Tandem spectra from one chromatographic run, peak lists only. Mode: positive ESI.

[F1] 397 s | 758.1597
184.0727 999
756.1647 126

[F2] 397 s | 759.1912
184.0721 999
185.0758 159
125.0047 97

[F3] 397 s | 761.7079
184.0725 999
185.0748 410
759.1625 243
124.9996 110
184.8567 71
184.9615 55
497.3441 48
86.0973 47
578.5209 36
496.3401 34

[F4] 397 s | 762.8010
184.0728 999
185.0758 577
186.0776 338
760.1581 123
125.0000 78
86.0974 33

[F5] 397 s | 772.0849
761.5844 999
760.5884 981
184.0726 444
772.0744 246
723.4968 115
599.4942 101
724.4974 93
600.5165 65
762.5854 58
577.5180 47
764.5993 40
504.3362 38
763.6016 32

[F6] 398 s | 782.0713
760.5858 999
723.4926 871
599.4979 732
761.5830 605
184.0711 382
762.5958 272
760.6249 180
146.9821 124
577.5065 122
760.5507 81
577.5302 75
762.5682 48

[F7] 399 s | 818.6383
760.5855 999
818.6357 247
184.0724 117

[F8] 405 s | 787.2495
184.0723 999
185.0749 216
124.9998 85
785.0941 68
86.0973 37
522.3558 33

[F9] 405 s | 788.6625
184.0724 999
185.0753 579
186.0772 335
786.0904 161
124.9995 75
523.3601 35
524.3645 32
86.0973 31

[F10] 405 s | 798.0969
786.6021 999
184.0722 873
787.6036 872
798.0978 218
749.5210 132
750.5109 101
603.5452 71
626.5090 51
626.5432 41
625.5146 36
604.5341 35
796.0511 31

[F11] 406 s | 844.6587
786.6002 999
844.6530 181
184.0723 102

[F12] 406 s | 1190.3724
808.5853 999
786.6008 869
774.5962 119
787.6070 93
809.5847 58
184.0732 39
625.5100 37
749.5020 35

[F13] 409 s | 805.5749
805.5767 999
577.5175 418
718.5388 333
620.5696 109
504.3484 90
664.5377 54
603.5322 37
664.4348 35
184.0704 32
775.5988 21
478.3247 16
502.3224 15
786.6122 14

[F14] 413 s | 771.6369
630.5446 999
628.5385 230
629.5403 209
184.0727 107
341.2955 39
340.2933 30

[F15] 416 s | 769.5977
628.5384 999
627.5361 219
341.3056 128
342.3093 122

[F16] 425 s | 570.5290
535.4729 999
339.2912 330
271.2254 304
299.2580 248
311.2579 230
553.4860 69
327.2897 34

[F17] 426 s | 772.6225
631.5573 999
630.5537 161
184.0738 154
629.5502 104

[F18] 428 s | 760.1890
184.0730 999
619.5574 180
618.5519 97
185.0762 68

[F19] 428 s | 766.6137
766.6052 999
625.5201 292
184.0724 71
611.5436 33
186.0784 29
185.0760 29
339.2939 27
581.5521 11
723.4994 10
603.5298 10

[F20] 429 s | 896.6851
838.6348 999
813.6174 320
896.6802 270
184.0737 114

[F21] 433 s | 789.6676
184.0729 999
185.0754 401
787.1019 235
125.0001 98
184.9627 62
525.3758 58
524.3713 43
86.0980 41
184.8563 35
606.5558 31

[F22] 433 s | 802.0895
789.6235 999
604.5396 924
184.0739 811
339.2890 712
340.2924 506
622.5533 211
605.5372 166
603.5362 161
385.2673 151
622.5825 115
603.5183 99
788.6215 97
418.3053 83
790.6503 81
198.0856 70
185.0773 55
661.5493 45
606.5429 43

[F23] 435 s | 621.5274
586.4978 999
311.2575 770
312.2664 701
604.4954 614
339.2923 537
586.4730 495
351.2926 487
309.2444 419
352.2927 380
350.2772 334
297.2381 328
603.5368 307
299.2526 295
604.5340 205
298.2371 202
349.2653 178
135.1164 138
287.2318 134

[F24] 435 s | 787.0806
184.0733 999
787.0701 99
185.0755 76
579.5375 47
124.9997 30

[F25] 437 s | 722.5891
581.5418 999
580.5391 158
579.5328 108

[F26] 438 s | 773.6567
632.5603 999
630.5536 231
631.5560 201
184.0726 116
342.3071 55
343.3123 41

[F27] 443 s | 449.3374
449.3336 999
59.0624 461
419.3161 216
419.8180 37
419.2944 24

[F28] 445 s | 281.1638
151.0273 999
150.0266 742
149.0224 490
281.1646 193
207.0918 158
206.0878 101
205.0868 68
121.0298 65
123.0351 48

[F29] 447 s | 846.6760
705.5807 999
788.6105 924
184.0718 126

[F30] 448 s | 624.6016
624.5989 999
589.5113 875
607.5137 247
353.2711 186
59.0626 150
337.2713 131
339.2870 130
327.2837 123
606.5573 107
340.2877 105
341.2972 80
338.2798 79
312.2646 68
352.2930 66
353.3038 63
325.2734 63
326.2677 57
606.5909 55

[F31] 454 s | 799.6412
799.6368 999
658.5853 918
184.0727 163
657.5834 74

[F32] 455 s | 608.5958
339.2884 999
573.4868 535
496.2669 469
552.3351 390
309.2433 213
440.2062 128
495.2614 104
439.1953 84
551.3358 52
384.1472 52
591.5034 52
313.2739 41
383.1454 34

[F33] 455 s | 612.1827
577.5108 999
340.2933 470
576.5060 342
312.2625 262
341.2955 250
339.2895 218
311.2576 182
313.2661 150
612.1805 144
595.5211 89

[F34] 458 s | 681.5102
664.4580 999
608.3951 320
552.3329 193
496.2701 141
495.2657 70
551.3281 56
607.3896 47
440.2067 31

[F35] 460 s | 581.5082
563.5021 999
563.5583 710
299.2556 411
339.2908 352
327.2928 230
545.5381 206
265.2643 122
303.1451 118
264.2702 94
325.2886 61
302.1384 59
327.2751 49
292.2792 46
283.2697 46
311.2635 36
302.1568 35
279.2870 34

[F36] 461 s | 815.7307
184.0734 999
185.0766 368
186.0781 135
797.6809 98
813.0886 48

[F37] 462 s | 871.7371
813.6884 999
871.7357 160
184.0729 126

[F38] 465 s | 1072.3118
1072.3094 999
355.0717 147
371.1017 131
445.1211 106
1037.2737 97
429.0878 91
503.1088 56
281.0528 47
341.0196 43
519.1402 25
266.9988 17
664.4615 14
221.0894 11
577.1261 11
415.0414 11
741.2029 10
223.0660 10
1021.2896 7

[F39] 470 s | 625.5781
590.5223 999
340.2931 234
339.2893 189
326.2769 164
325.2734 125
608.5311 67
328.2933 41
327.2889 34

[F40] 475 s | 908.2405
908.2359 999
371.1016 196
355.0714 153
445.1201 131
429.0914 92
341.0182 55
281.0503 43
490.3547 38
519.1389 23
223.0654 20
266.9991 19
503.1047 16
823.6854 14
297.0840 13
850.6573 13
848.6454 13
801.1559 11
630.5215 11

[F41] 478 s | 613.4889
578.5206 999
340.2921 591
313.2727 573
314.2764 562
339.2882 533
596.5327 131
577.5190 72

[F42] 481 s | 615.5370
580.5308 999
341.2961 147
315.2801 139
314.2774 138
340.2939 119
342.2983 85
598.5365 73
579.5239 71
578.5245 64
313.2727 63
316.2816 59
339.2928 43

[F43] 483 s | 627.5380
627.5468 999
592.5369 399
339.2899 172
328.2916 143
340.2935 126
327.2885 124
610.5498 34
345.2958 13

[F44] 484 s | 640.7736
605.5389 999
340.2924 712
341.2955 570
339.2889 499
623.5507 157
604.5376 55
603.5347 50
266.2559 30

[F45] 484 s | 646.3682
628.6009 999
262.2516 409
610.5903 94
342.3063 61
264.2686 60
280.2599 58
341.3041 57
340.2903 44
339.2914 39
628.5220 34
287.2372 32
628.5489 32

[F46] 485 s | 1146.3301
1146.3253 999
355.0679 138
371.0993 126
1111.2784 122
429.0884 112
445.1193 99
503.1063 40
341.0146 39
281.0505 33
519.1323 16
266.9983 12
577.1246 11
221.0833 10
297.0793 8
415.0378 7
1095.2443 7
651.1451 7
223.0645 6

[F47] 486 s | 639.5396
604.5367 999
340.2927 552
339.2886 546
622.5484 163
603.5350 117
313.2745 60
606.1521 56
265.2530 55
314.2783 53
366.3086 46
266.2563 46

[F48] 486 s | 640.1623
604.5385 999
605.5421 903
340.2937 542
339.2900 402
341.2964 172
622.5478 69
623.5518 53
603.5324 47

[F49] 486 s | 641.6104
606.5435 999
341.2952 203
340.2928 184
342.2984 104
339.2879 72
604.5366 68
624.5531 62
605.5385 61

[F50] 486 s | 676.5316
641.5493 999
339.2899 982
659.5598 941
377.3056 652
303.2681 169
285.2592 104
325.2744 74
391.3230 56
365.3060 42
351.2891 31

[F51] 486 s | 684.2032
684.2028 999
429.0893 290
341.0184 170
355.0689 120
221.0842 48
281.0518 32
207.0324 23
400.9868 20
266.9986 19
147.0650 15
295.1071 13
489.0504 10

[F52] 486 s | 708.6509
708.6520 999
88.1131 460
663.4561 156
604.5363 74
322.2131 52
607.3840 50
88.0770 48
690.5615 45
607.4100 37
337.2018 35
663.4930 33
648.4952 33
336.1882 31
495.2502 31
673.5945 28
339.2816 28
551.3341 25
691.4848 23

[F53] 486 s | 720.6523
660.4951 999
321.2129 421
322.2133 313
579.5309 155
100.1131 98
184.0735 89
378.2422 58
377.2371 48
348.2242 39
600.4789 37
604.4766 32
659.4952 31

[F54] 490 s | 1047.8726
1047.8577 999
737.5961 760
738.1074 199
1031.6602 198
655.5283 171
724.5927 158
750.5930 157
743.1106 96
669.5518 57
669.5372 46
657.5233 38
737.6552 36
1030.7356 28
400.3018 26
738.0807 26
657.5532 24
751.0983 24

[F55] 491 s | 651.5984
327.2893 999
328.2921 983
616.5359 935
342.3074 753
341.3044 682
634.5491 534
364.2932 227
289.2516 196
290.2556 178
363.2886 171
350.2778 134
271.2441 113
349.2737 112
275.2363 110
276.2407 101
272.2452 100
257.2261 65
258.2285 54

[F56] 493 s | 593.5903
593.5958 999
310.3109 371
327.3402 179
309.3239 152
311.2964 63
450.3714 53
312.3015 33
338.3506 26
449.3695 18
575.5890 17

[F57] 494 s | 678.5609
381.3020 999
643.5499 677
661.5552 635
407.3096 506
573.4973 467
409.3283 325
354.3115 316
355.3179 313
379.2802 232
661.3896 140
661.4335 138
364.2960 127
580.5484 117
660.6498 113
271.2393 90
340.2953 84
291.2322 83
356.3380 80

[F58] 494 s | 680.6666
663.4542 999
607.3900 329
551.3281 252
495.2675 187
680.6576 47
439.2030 46

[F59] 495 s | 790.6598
605.5500 999
491.3731 648
184.0735 489
493.3889 476
601.5139 265
649.5231 228
732.5625 175
773.6212 165
649.5000 68
185.0743 61
519.4260 49
730.5055 48
747.4893 47
186.0771 45
339.2915 44
731.5535 39
603.5294 35
788.1516 35

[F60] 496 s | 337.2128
59.0630 999
337.2147 571
250.2251 31

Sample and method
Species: Homo sapiens
Study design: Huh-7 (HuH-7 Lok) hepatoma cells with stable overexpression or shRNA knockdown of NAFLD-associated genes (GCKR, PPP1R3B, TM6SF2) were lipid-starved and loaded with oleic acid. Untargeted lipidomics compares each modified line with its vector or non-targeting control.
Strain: HuH-7 Lok
Time: 24 h
Material: cultured hepatoma cells
Treatment: oleic acid 200 uM
Method: positive mode QTOF lipidomics
Genotype: empty vector control
Medium: delipidated serum DMEM
Dataset: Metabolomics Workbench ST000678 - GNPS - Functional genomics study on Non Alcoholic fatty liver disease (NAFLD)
